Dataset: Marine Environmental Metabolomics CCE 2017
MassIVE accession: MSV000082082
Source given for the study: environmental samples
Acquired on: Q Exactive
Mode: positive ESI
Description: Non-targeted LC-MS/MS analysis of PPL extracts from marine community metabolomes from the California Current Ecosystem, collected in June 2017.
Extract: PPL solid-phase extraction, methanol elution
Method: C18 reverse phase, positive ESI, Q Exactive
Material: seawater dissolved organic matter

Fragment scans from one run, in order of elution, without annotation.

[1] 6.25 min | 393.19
strong (>30%): 173.0956 227.1067 241.1222 255.1017 259.1335 269.1197 269.1514 273.1140 283.1333 287.1276 301.1440 315.1227 329.1387 329.1752 333.1354 347.1495 355.1961 357.1671 361.1302 375.1440 375.1825 393.1932

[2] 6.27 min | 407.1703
strong (>30%): 407.1699
medium (5-30%): 183.1168 227.1069 241.1225 255.1023 255.1381 269.1176 283.1329 287.1279 297.1127 297.1480 301.1438 311.1278 315.1596 329.1391 343.1551 347.1516 357.1350 361.1660 371.1460 375.1469 389.1580

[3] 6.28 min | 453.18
strong (>30%): 453.1801
medium (5-30%): 109.0649 199.1118 215.1076 227.1080 241.1229 255.1029 269.1171 297.1124 297.1480 311.1278 315.1224 325.1069 329.1385 343.1185 357.1339 375.1450 389.1603 403.1368 421.1514 435.1642 447.3467

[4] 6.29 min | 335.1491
strong (>30%): 229.1228 243.1382 271.1331 289.1435 317.1387 317.1750 335.1486
medium (5-30%): 157.1012 159.1170 171.1167 173.0961 187.1119 197.0963 201.0915 201.1275 215.1068 257.1174 271.1691 275.1286 299.1277 299.1641 303.1261

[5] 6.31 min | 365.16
strong (>30%): 259.1331 287.1277 301.1434 347.1496 365.1599
medium (5-30%): 171.1173 173.0966 185.0963 199.1118 213.1277 227.1076 231.1012 241.1228 245.1167 273.1487 301.1796 305.1387 315.1231 319.1543 329.1695 333.1353 347.1861

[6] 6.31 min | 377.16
strong (>30%): 377.1592
medium (5-30%): 171.1171 211.1125 225.1281 239.1066 243.1395 253.1239 257.1176 267.1384 271.1333 281.1174 285.1486 299.1278 299.1639 313.1432 313.1795 317.1399 331.1544 341.1389 345.1361 359.1486 359.1946

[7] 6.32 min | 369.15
strong (>30%): 161.0964 173.0964 185.0964 187.1120 189.0912 203.1070 217.0873 217.1223 231.1028 245.1174 249.1109 259.0966 263.1270 273.1125 277.1071 291.1232 305.1384 309.1338 319.1183 337.1270 351.1436 369.1544

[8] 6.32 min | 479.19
strong (>30%): 479.1964
medium (5-30%): 119.0861 173.0967 295.1329 297.1479 299.1282 309.1120 309.1483 313.1427 323.1272 327.1226 341.1394 355.1552 369.1713 383.1492 401.1604 419.1741 443.1668 447.1239 447.1774 447.3447 461.1806

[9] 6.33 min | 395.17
strong (>30%): 271.1328 299.1274 317.1389 331.1545 359.1495 363.1477 377.1604 395.1702
medium (5-30%): 173.0959 201.0913 215.1076 229.1221 257.1179 275.1273 285.1124 285.1464 289.1079 289.1438 303.1226 335.1503 345.1346 349.1654

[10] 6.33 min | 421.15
strong (>30%): 421.1479
medium (5-30%): 173.0963 227.1082 255.1381 269.1175 269.1509 283.1330 297.1483 315.1228 315.1591 325.1440 329.1396 339.1597 343.1547 357.1719 361.1677 371.1517 375.1861 385.1639 389.1181 389.1666 403.1774

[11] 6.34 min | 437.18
strong (>30%): 211.1127 215.1072 229.1223 239.1075 253.1227 257.1172 271.1330 281.1169 285.1120 299.1277 313.1432 327.1237 331.1543 341.1390 345.1349 359.1500 373.1679 377.1626 387.1483 401.1539 405.1604 419.1702

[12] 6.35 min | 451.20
strong (>30%): 83.0494 211.1122 227.1073 267.1396 269.1188 295.1324 299.1281 313.1104 313.1436 327.1238 327.1599 355.1548 359.1514 369.1683 373.1245 373.1706 387.1835 415.1751 419.1252 419.1854 433.1924 447.3456

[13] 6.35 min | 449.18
strong (>30%): 109.0650 133.1015 225.1283 265.1217 267.1387 283.1332 293.1172 311.1261 311.1640 325.1441 339.1594 343.1548 353.1381 357.1700 371.1505 385.1644 389.1623 413.1595 417.1179 417.1657 431.1685 447.3508

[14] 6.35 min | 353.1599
strong (>30%): 159.1171 173.0964 173.1326 187.1119 191.1069 201.0910 201.1275 215.1074 229.1228 233.1172 243.1384 247.1330 257.1176 275.1279 289.1438 293.1389 303.1221 307.1538 317.1387 321.1348 335.1493 353.1596

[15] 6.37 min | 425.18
strong (>30%): 189.0911 199.1119 227.1070 229.1228 241.1227 243.1013 255.1015 259.1331 269.1174 273.1121 283.1330 287.1281 301.1072 301.1436 315.1228 329.1387 347.1504 361.1662 375.1438 389.1578 393.1618 407.1706

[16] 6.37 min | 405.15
strong (>30%): 405.1532
medium (5-30%): 239.1073 253.1234 267.1028 267.1386 281.1179 281.1541 299.1301 299.1638 313.1460 327.1263 327.1584 341.1759 345.1353 355.1204 359.1475 359.1908 369.1703 373.1313 373.1773 387.1384 387.1864

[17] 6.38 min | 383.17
strong (>30%): 161.0961 189.0916 199.1120 203.1067 217.0876 217.1223 227.1074 231.1013 245.0812 245.1176 259.0972 259.1330 273.1120 287.1279 291.1227 301.1435 305.1380 319.1532 333.1339 347.1501 351.1454 365.1602

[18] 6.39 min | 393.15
strong (>30%): 393.1533
medium (5-30%): 213.0915 227.1072 241.1222 255.1015 255.1380 269.1171 273.1124 283.1331 287.1280 301.1433 311.1637 315.1228 315.1589 329.1391 329.1757 333.1344 347.1493 357.1703 361.1276 375.1437 375.1815

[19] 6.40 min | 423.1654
strong (>30%): 423.1647
medium (5-30%): 157.1012 215.1072 229.1230 257.1164 271.1340 285.1122 299.1278 313.1066 313.1436 317.1393 327.1231 331.1185 331.1541 341.1763 345.1342 345.1720 359.1474 363.1459 377.1605 391.1396 405.1501

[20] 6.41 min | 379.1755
strong (>30%): 227.1069 241.1226 255.1380 283.1329 297.1484 301.1436 315.1591 333.1702 343.1552 361.1657 379.1765
medium (5-30%): 171.1168 213.0912 213.1279 269.1512 273.1129 273.1467 287.1646 301.1074 319.1555 347.1107 347.1517

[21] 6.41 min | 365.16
strong (>30%): 157.1014 159.1175 199.1120 213.0912 217.1228 227.1070 241.1231 245.1170 259.1326 269.1172 273.1126 273.1490 287.1277 301.1434 305.1387 315.1230 319.1547 329.1383 333.1352 347.1495 347.1872 365.1564

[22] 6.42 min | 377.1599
strong (>30%): 377.1592
medium (5-30%): 183.1167 185.0961 211.1122 225.1281 229.1228 239.1075 243.1386 253.1224 257.1172 271.1332 285.1132 285.1488 299.1276 313.1435 313.1801 317.1397 331.1545 341.1389 345.1349 359.1497 359.1871

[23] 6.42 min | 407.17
strong (>30%): 407.1698
medium (5-30%): 171.1166 173.0964 213.1279 227.1066 241.1232 255.1009 255.1380 269.1177 283.1328 287.1282 301.1434 311.1275 329.1391 343.1546 347.1511 357.1346 361.1651 371.1460 375.1467 389.1577 389.2046

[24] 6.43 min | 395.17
strong (>30%): 229.1227 257.1183 271.1328 299.1279 317.1386 331.1545 363.1463 377.1606 395.1705
medium (5-30%): 211.1123 215.1064 239.1082 243.1384 257.1534 275.1282 285.1124 289.1434 303.1227 313.1434 335.1504 345.1342 359.1487

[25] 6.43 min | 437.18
strong (>30%): 215.1065 227.1075 239.1077 253.1231 257.1164 267.1376 271.1346 281.1165 299.1279 313.1429 327.1221 327.1595 331.1546 341.1391 345.1354 359.1507 387.1455 391.1782 401.1563 401.2800 405.1619 419.1676

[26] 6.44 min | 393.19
strong (>30%): 114.0916 131.1181 211.1126 227.1074 241.1236 255.1019 269.1190 269.1512 273.1125 287.1278 301.1440 315.1220 315.1587 329.1391 329.1752 333.1341 347.1491 357.1703 361.1285 375.1440 375.1813 393.1923

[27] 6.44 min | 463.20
strong (>30%): 463.2026
medium (5-30%): 83.0495 109.0650 119.0859 173.0965 253.1223 297.1129 325.1441 339.1241 357.1335 367.1573 385.1271 385.1675 399.1828 403.1788 413.1642 417.1938 427.1761 431.1328 431.1780 445.1464 445.1919

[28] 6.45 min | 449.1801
strong (>30%): 107.0855 121.0651 255.1379 265.1221 279.1373 283.1337 297.1487 311.1273 311.1639 325.1447 329.1395 343.1564 353.1383 357.1354 371.1514 385.1666 389.1617 399.1429 403.1773 417.1575 431.1671 447.3472

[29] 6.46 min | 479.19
strong (>30%): 479.1955
medium (5-30%): 93.0699 253.1224 269.1183 281.1173 295.1330 299.1275 323.1272 337.1447 341.1391 355.1554 369.1339 373.1657 383.1503 401.1616 415.1754 419.1713 433.1890 443.2094 447.1711 447.3480 461.1823

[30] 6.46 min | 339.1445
strong (>30%): 145.1012 173.0965 177.0915 191.1067 201.0909 205.1226 215.1072 219.1017 229.0871 233.1172 243.1013 247.0966 261.1124 275.1280 279.1234 289.1071 293.1389 303.1591 307.1181 321.1334 321.1700 339.1418

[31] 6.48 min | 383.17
strong (>30%): 173.0966 189.0914 217.0864 217.1228 227.1079 231.1020 231.1381 241.1229 245.1176 255.1019 259.1325 273.1126 287.1277 291.1232 301.1432 305.1379 319.1551 333.1340 337.1656 347.1490 351.1449 365.1606

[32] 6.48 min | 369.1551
strong (>30%): 173.0963 175.1121 185.0971 187.1123 189.0915 203.1069 213.0920 217.0872 217.1229 231.1021 245.1173 249.1114 259.0964 263.1272 273.1123 277.1080 291.1229 309.1343 319.1179 337.1283 351.1407 369.1581

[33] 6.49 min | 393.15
strong (>30%): 393.1538
medium (5-30%): 199.1122 227.1068 241.1231 255.1017 255.1379 269.1173 269.1515 273.1128 287.1278 297.1487 315.1229 315.1593 329.1388 329.1761 333.1341 347.1504 355.1948 357.1705 361.1272 375.1398 375.1869

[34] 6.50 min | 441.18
strong (>30%): 109.0653 215.1072 229.0860 229.1228 243.1020 245.1165 271.0963 285.1121 289.1080 299.1277 303.1230 313.1064 317.1404 331.1184 345.1349 363.1452 381.1101 391.1370 409.1503 409.2337 423.1680 441.1797

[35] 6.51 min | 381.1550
strong (>30%): 215.1072 261.1119 303.1226 317.1751 381.1531
medium (5-30%): 171.1171 199.1122 201.0913 229.1225 243.1018 243.1386 257.1183 257.1540 271.0992 275.1282 285.1121 289.1073 317.1384 345.1707 349.1293 363.1438 363.1819

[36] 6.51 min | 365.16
strong (>30%): 241.1227 287.1281 301.1437 305.1393 319.1543 347.1492 365.1595
medium (5-30%): 157.1012 171.1170 199.1120 227.1075 231.1379 245.1175 259.1331 269.1172 273.1125 273.1490 301.1795 329.1385 329.1750 333.1359 347.1867

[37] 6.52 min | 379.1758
strong (>30%): 173.0967 213.0918 227.1071 241.1227 255.1384 259.1332 273.1144 273.1476 283.1330 301.1068 301.1435 315.1592 319.1551 333.1703 343.1552 347.1123 361.1654 379.1761
medium (5-30%): 171.1168 229.1226 269.1528 287.1282

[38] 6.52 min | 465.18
strong (>30%): 465.1765
medium (5-30%): 109.0653 151.0763 161.0968 175.0763 241.1239 253.1240 267.1022 267.1381 281.1180 295.1332 299.1288 309.1135 313.1447 323.1283 327.1238 369.1354 369.1722 387.1405 405.1553 433.1477 447.1578

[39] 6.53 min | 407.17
strong (>30%): 407.1697
medium (5-30%): 171.1172 199.1126 227.1068 241.1219 255.1384 269.1183 283.1328 297.1117 301.1431 311.1275 315.1233 315.1601 325.1805 329.1384 329.1750 343.1548 347.1497 361.1651 371.1472 375.1468 389.1559

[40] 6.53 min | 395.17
strong (>30%): 229.1227 257.1175 271.1329 299.1277 317.1389 331.1543 359.1494 377.1599 395.1703
medium (5-30%): 201.0910 215.1072 243.1016 243.1384 275.1277 285.1123 289.1438 303.1233 313.1432 335.1496 345.1339 349.1660 363.1451

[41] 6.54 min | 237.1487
strong (>30%): 237.1489
medium (5-30%): 137.0599 159.1172 163.0757 177.1276 181.0862 219.1384
weak (<5%): 85.0287 93.0701 99.0442 107.0857 109.0650 119.0858 121.0650 131.0857 135.0806 139.0756 151.0756 161.0963 173.1327 177.0918 191.1433

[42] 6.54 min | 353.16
strong (>30%): 173.0961 187.1119 205.1227 215.1069 229.1225 233.1172 235.0900 247.1334 257.1174 261.1119 275.1268 289.1438 293.1386 303.1225 307.1541 317.1355 321.1356 335.1469 335.1856 353.1600
medium (5-30%): 145.1014 243.1020

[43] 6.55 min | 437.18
strong (>30%): 157.1019 173.0959 227.1068 253.1228 257.1178 267.1400 271.1331 299.1281 313.1071 313.1437 327.1230 327.1595 331.1544 341.1384 345.1338 359.1501 373.1675 377.1615 387.1419 401.1559 405.1599 419.1699

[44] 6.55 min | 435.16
strong (>30%): 435.1639
medium (5-30%): 114.0914 123.0807 131.1181 223.1141 227.1086 251.1430 265.1224 269.1178 297.1162 297.1438 311.1277 311.1639 329.1386 339.1603 357.1336 357.1723 371.1891 399.1845 403.1358 417.1537 417.2027

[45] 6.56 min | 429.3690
strong (>30%): 239.2122
medium (5-30%): 81.0701 95.0856 109.1014 186.1856 257.2226 375.3380 393.3481 411.3589
weak (<5%): 322.3107

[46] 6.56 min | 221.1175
strong (>30%): 85.0286 161.0964 165.0549 203.1069
medium (5-30%): 83.0494 137.0963 163.0757 221.1175
weak (<5%): 133.1013 137.0601

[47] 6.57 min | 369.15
strong (>30%): 173.0968 187.1119 189.0911 203.1075 213.0918 217.0867 217.1221 231.1019 245.1176 249.1117 259.0970 263.1279 273.1127 273.1477 277.1074 291.1226 305.1384 309.1331 319.1175 337.1288 351.1421 369.1547

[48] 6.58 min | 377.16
strong (>30%): 377.1589
medium (5-30%): 211.1116 225.1277 229.1224 239.1427 243.1380 253.1242 257.1171 271.1328 285.1487 299.1283 299.1643 313.1436 313.1794 317.1399 317.1730 331.1544 331.1920 341.1758 345.1342 359.1493 359.1863

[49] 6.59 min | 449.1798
strong (>30%): 95.0492 119.0856 157.1014 227.1070 241.1232 265.1217 279.1377 283.1331 293.1176 297.1491 311.1278 329.1384 339.1239 339.1595 353.1396 371.1506 385.1640 399.1432 403.1765 417.1586 431.1660 447.3470

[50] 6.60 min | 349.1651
strong (>30%): 243.1382 271.1332 285.1487 303.1588 331.1543 349.1653
medium (5-30%): 145.1014 171.1172 173.0967 197.1326 201.0908 211.1117 225.1279 229.1223 243.1017 257.1170 257.1545 289.1074 289.1438 313.1432 317.1404 331.1918

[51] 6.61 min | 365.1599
strong (>30%): 287.1279 347.1493 365.1594
medium (5-30%): 157.1016 159.1169 171.1171 199.1125 217.1221 227.1069 231.1016 241.1229 245.1171 259.1332 273.1487 301.1439 301.1797 305.1389 315.1228 319.1542 329.1758 333.1344 347.1863

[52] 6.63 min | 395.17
strong (>30%): 229.1221 257.1176 271.1331 299.1277 317.1390 331.1542 335.1496 363.1464 377.1602 395.1699
medium (5-30%): 171.1171 199.1120 211.1127 215.1077 239.1079 243.1019 275.1279 285.1124 289.1435 303.1239 345.1337 349.1656

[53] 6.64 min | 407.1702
strong (>30%): 407.1693
medium (5-30%): 225.1284 227.1068 241.1228 255.1379 269.1170 283.1326 287.1281 301.1432 311.1274 315.1233 315.1589 329.1386 329.1751 343.1551 343.1920 347.1507 357.1318 361.1656 371.1895 375.1453 389.1569

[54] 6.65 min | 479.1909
strong (>30%): 479.1929
medium (5-30%): 93.0700 95.0493 109.0651 119.0855 157.1015 159.0809 173.0962 267.1379 281.1169 293.1528 313.1434 327.1606 341.1397 355.1547 359.1515 383.1500 401.1602 419.1753 447.1726 447.3447 461.1833

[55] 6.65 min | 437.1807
strong (>30%): 173.0961 197.0960 211.1118 225.1276 227.1077 229.1214 239.1084 253.1224 281.1180 285.1120 299.1281 313.1429 317.1392 327.1232 341.1383 359.1499 373.1663 377.1617 387.1448 391.1786 405.1605 419.1668

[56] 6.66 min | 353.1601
strong (>30%): 145.1015 173.0960 187.1121 201.0913 215.1071 229.1229 233.1172 247.1331 257.1176 261.1119 275.1281 289.1438 303.1223 307.1538 317.1383 335.1490 353.1584
medium (5-30%): 159.1174 191.1070 219.1018 243.1023 293.1390

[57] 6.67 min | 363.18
strong (>30%): 215.1069 257.1170 257.1535 285.1485 299.1640 303.1600 317.1754 345.1706 363.1817
medium (5-30%): 171.1173 225.1278 229.1223 239.1433 243.1019 243.1381 281.1534 285.1129 299.1280 303.1234 327.1597 331.1171 345.1336

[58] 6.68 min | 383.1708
strong (>30%): 173.0966 185.0962 199.1122 203.1071 217.0866 217.1226 227.1067 231.1020 231.1385 245.1176 259.1335 273.1122 277.1071 287.1279 291.1228 305.1385 319.1544 323.1498 333.1339 347.1494 351.1452 365.1595

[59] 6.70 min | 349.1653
strong (>30%): 215.1070 229.1221 243.1381 257.1534 271.1330 285.1486 303.1592 331.1542 349.1648
medium (5-30%): 157.1015 161.0961 171.1171 183.1170 185.0959 187.1121 201.0905 225.1280 243.1019 257.1169 289.1442 313.1432 317.1002

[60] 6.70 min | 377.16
strong (>30%): 377.1593
medium (5-30%): 157.1015 171.1172 183.1171 211.1121 215.1072 225.1279 239.1080 243.1382 253.1233 257.1159 271.1335 285.1486 299.1277 299.1637 313.1435 313.1805 317.1397 331.1540 345.1347 359.1490 359.1871

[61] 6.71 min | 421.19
strong (>30%): 403.1774 421.1904
medium (5-30%): 119.0857 199.1118 237.1289 241.1223 255.1389 269.1176 269.1536 283.1331 297.1486 301.1431 315.1286 325.1433 343.1548 357.1706 361.1660 371.1503 375.1827 385.1632 389.1150 389.1663

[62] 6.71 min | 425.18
strong (>30%): 173.0962 201.0923 213.0919 227.1073 245.1178 255.1029 259.1336 269.1173 273.1122 287.0918 287.1277 297.1122 301.1432 315.1225 329.1385 333.1345 347.1128 347.1500 361.1651 375.1452 393.1597 407.1714

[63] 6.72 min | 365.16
strong (>30%): 259.1331 287.1278 347.1494 347.1870 365.1589
medium (5-30%): 157.1013 171.1171 185.0965 199.1124 213.1283 227.1073 231.1375 241.1229 245.1172 273.1124 301.1435 301.1799 305.1389 319.1543 329.1383 329.1755 333.1353
